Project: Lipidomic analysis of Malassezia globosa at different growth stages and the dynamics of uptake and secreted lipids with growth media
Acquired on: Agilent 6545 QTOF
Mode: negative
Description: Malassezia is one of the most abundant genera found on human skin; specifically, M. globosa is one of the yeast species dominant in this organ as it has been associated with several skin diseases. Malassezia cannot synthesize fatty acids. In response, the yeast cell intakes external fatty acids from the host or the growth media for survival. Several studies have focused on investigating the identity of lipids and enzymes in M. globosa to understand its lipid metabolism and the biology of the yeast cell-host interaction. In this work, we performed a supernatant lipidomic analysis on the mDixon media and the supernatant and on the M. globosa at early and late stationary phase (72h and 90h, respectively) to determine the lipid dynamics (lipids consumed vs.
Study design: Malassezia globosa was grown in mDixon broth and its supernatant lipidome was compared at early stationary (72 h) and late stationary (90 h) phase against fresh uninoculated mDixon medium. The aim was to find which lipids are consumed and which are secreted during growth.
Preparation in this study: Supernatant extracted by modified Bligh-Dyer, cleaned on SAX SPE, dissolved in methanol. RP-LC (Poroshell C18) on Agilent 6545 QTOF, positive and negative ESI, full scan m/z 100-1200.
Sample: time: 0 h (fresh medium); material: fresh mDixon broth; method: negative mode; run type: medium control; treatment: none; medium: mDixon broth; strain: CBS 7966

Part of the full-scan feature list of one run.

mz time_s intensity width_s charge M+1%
701.432 93 1.1e4 2 1 53
747.453 93 3.4e3 2 1 41
139.007 93 3.1e3 2 - -
293.179 93 3.0e3 3 1 25
435.278 93 3.7e5 3 1 31
871.560 93 1.2e5 2 1 53
481.282 93 5.9e4 3 1 26
713.429 93 1.3e4 3 1 51
893.540 93 7.1e3 3 1 60
325.185 93 6.8e3 3 1 30
479.284 93 5.9e3 3 1 37
311.169 93 5.9e3 3 1 27
928.617 93 4.7e3 2 1 60
339.201 93 4.1e3 3 1 35
897.556 93 3.4e3 3 1 49
761.469 93 3.3e3 3 1 60
313.239 93 2.3e4 3 1 20
498.272 93 1.2e4 3 1 29
549.271 93 6.4e3 3 1 32
112.986 94 1.1e4 8 - -
311.224 94 1.0e4 7 1 25
123.902 95 3.2e3 35 - -
377.271 95 3.1e3 3 - -
215.166 97 5.1e3 3 1 16
449.292 98 6.7e3 3 1 33
134.865 103 1.1e4 45 - -
132.868 104 1.1e4 46 - -
389.271 106 3.9e4 4 1 26
435.276 106 4.9e3 5 1 31
451.308 107 2.4e4 3 1 30
497.313 108 4.8e3 3 1 41
369.266 111 4.0e3 4 1 31
339.201 112 1.3e4 3 1 26
435.294 112 6.8e3 3 1 26
427.263 112 6.3e3 3 1 28
265.149 112 5.8e3 3 - -
437.293 112 3.1e5 3 1 29
391.287 112 1.6e5 3 1 27
783.580 112 9.3e4 2 1 50
325.185 112 1.8e4 3 1 23
311.170 112 1.5e4 3 1 22
805.561 112 5.5e3 3 1 52
809.578 112 4.8e3 2 1 55
293.179 112 4.7e3 3 1 30
827.587 112 3.1e3 3 1 59
481.300 113 4.3e3 3 - -
229.182 113 3.1e3 3 - -
419.282 114 6.3e3 4 1 28
465.287 114 8.3e3 3 1 28
293.213 114 4.7e3 4 - -
315.255 115 5.9e3 4 1 24
447.313 115 6.4e3 5 1 33
311.223 120 6.2e3 3 1 21
269.213 120 3.8e3 3 1 17
309.175 120 3.9e3 7 - -
703.464 120 6.3e3 6 - -
297.154 120 5.7e3 6 - -
718.482 120 3.1e3 6 - -
353.202 120 3.1e3 7 1 18
139.007 120 3.0e3 8 - -
839.605 120 2.9e3 3 1 61
481.299 121 7.4e3 6 - -
480.303 121 3.0e3 7 - -
783.590 121 5.0e5 5 - -
435.294 121 1.9e4 7 - -
808.580 121 1.1e4 5 - -
471.271 121 3.2e3 7 1 33
491.183 121 3.0e3 5 - -
1183.861 121 1.9e4 4 1 76
507.295 121 4.4e3 5 1 44
476.302 121 3.4e3 4 1 40
791.566 121 3.3e3 5 1 57
489.304 121 3.0e3 5 1 34
391.393 122 9.7e4 4 - -
579.298 122 7.7e3 5 1 41
463.289 122 6.6e3 5 1 31
578.301 122 5.5e3 5 - -
1182.862 122 3.6e3 5 - -
821.535 122 3.3e3 6 - -
784.590 122 5.0e5 5 1 75
392.292 122 4.8e5 5 1 26
437.293 122 3.8e5 5 1 32
391.369 122 1.1e5 4 - -
427.264 122 8.9e4 5 1 28
827.588 122 1.2e4 5 1 52
811.579 122 1.1e4 5 - -
551.287 122 7.5e3 5 1 43
489.185 122 4.5e3 4 1 27
533.293 122 3.7e3 4 1 31
783.696 122 1.1e5 3 - -
783.726 122 8.4e4 3 1 52
505.293 122 4.3e3 5 - -
391.294 123 5.0e5 7 - -
454.282 123 1.7e4 5 1 32
805.562 123 1.5e4 6 1 52
813.590 123 9.5e3 3 1 50
506.297 123 3.2e3 6 - -
809.578 123 5.1e4 5 1 50
467.303 123 8.3e3 4 1 30
812.580 123 4.3e3 5 - -
436.297 123 6.0e3 6 - -
550.291 123 4.0e3 5 - -
293.180 124 6.0e3 7 1 26
731.495 124 4.7e3 6 - -
275.169 124 3.0e3 6 1 29
325.185 124 3.3e4 6 1 21
339.201 124 2.2e4 6 1 25
265.149 124 7.6e3 7 1 20
717.479 124 7.0e3 6 - -
518.350 124 4.0e3 2 1 45
479.301 124 3.8e3 8 - -
704.466 124 3.1e3 7 1 46
337.206 124 3.0e3 7 - -
311.170 124 3.2e4 6 1 19
434.297 124 5.3e3 7 - -
852.602 125 8.6e3 2 1 60
369.266 125 5.7e3 3 1 28
460.308 125 5.5e3 4 1 35
313.239 125 3.4e3 6 - -
421.228 125 3.3e3 7 - -
430.298 126 5.7e3 8 1 34
343.287 126 4.9e3 3 1 28
315.255 127 3.3e4 3 1 21
968.006 129 4.1e3 45 - -
447.313 130 3.0e3 3 1 42
284.224 132 3.3e3 3 1 21
334.240 133 1.5e4 3 1 21
358.240 135 3.2e3 4 1 27
248.972 138 3.6e3 189 - -
123.902 144 3.4e3 43 - -
419.282 146 3.0e3 3 1 27
295.229 148 1.2e4 8 - -
136.863 150 4.4e3 105 - -
310.240 153 8.0e3 4 1 20
243.197 160 4.2e3 3 1 25
293.213 161 8.9e3 5 1 27
295.229 164 9.0e3 4 - -
1033.988 167 8.2e4 47 1 22
465.287 168 1.8e4 4 1 31
293.213 172 3.3e3 5 - -
419.282 172 1.5e5 4 1 28
839.569 172 7.6e3 2 1 55
298.242 172 4.6e3 3 - -
463.289 172 3.1e3 3 1 33
297.244 173 1.2e4 3 - -
455.258 173 4.0e3 3 1 27
293.213 180 1.0e4 4 1 27
336.256 182 3.9e4 4 1 22
360.256 182 6.0e3 3 1 29
336.256 196 3.0e3 5 - -
297.245 197 1.8e4 5 1 21
324.256 198 3.8e3 4 1 24
386.271 198 3.5e3 4 - -
291.197 201 3.1e3 4 1 18
375.292 205 4.4e3 4 1 22
421.297 206 7.6e3 3 1 38
297.245 209 5.2e3 5 - -
295.229 214 1.1e4 4 - -
435.313 215 8.4e3 4 1 33
1034.990 221 1.7e4 93 - -
312.256 225 1.2e5 4 1 19
625.519 225 3.5e3 2 1 36
295.229 228 7.9e3 4 1 20
299.260 242 1.1e4 4 1 22
271.229 246 1.4e4 5 1 20
170.833 246 3.5e3 76 - -
338.272 255 9.9e4 4 1 22
297.245 256 3.4e3 4 - -
269.213 257 3.3e3 4 1 26
1033.988 261 8.1e4 93 - -
326.271 267 4.3e3 4 - -
338.271 268 5.1e3 5 1 28
271.229 269 7.2e3 4 1 24
297.245 281 6.9e3 7 - -
966.001 286 1.0e5 79 - -
326.271 286 4.0e3 4 1 28
313.240 288 1.5e4 4 1 18
352.287 299 3.3e3 4 1 25
297.245 305 6.3e3 4 1 23
1033.988 308 7.9e4 79 - -
797.558 316 7.5e3 4 1 53
301.218 318 1.4e4 4 1 28
277.218 330 1.8e4 4 1 22
968.005 334 4.0e3 79 - -
357.266 346 2.4e4 4 1 25
255.234 346 3.7e4 4 1 17
227.203 347 9.8e3 4 1 18
967.003 348 2.0e4 103 - -
158.012 352 6.4e3 26 - -
340.287 355 5.1e4 4 1 25
401.292 356 4.7e4 4 1 23
204.018 358 3.0e3 20 - -
445.319 361 4.1e4 4 1 29
489.345 364 3.6e4 4 1 31
753.504 365 3.4e3 4 1 44
533.372 366 2.8e4 4 1 30
709.477 366 5.3e3 4 1 49
577.398 366 2.3e4 3 1 35
665.451 366 8.5e3 4 1 40
621.424 367 1.5e4 4 1 40
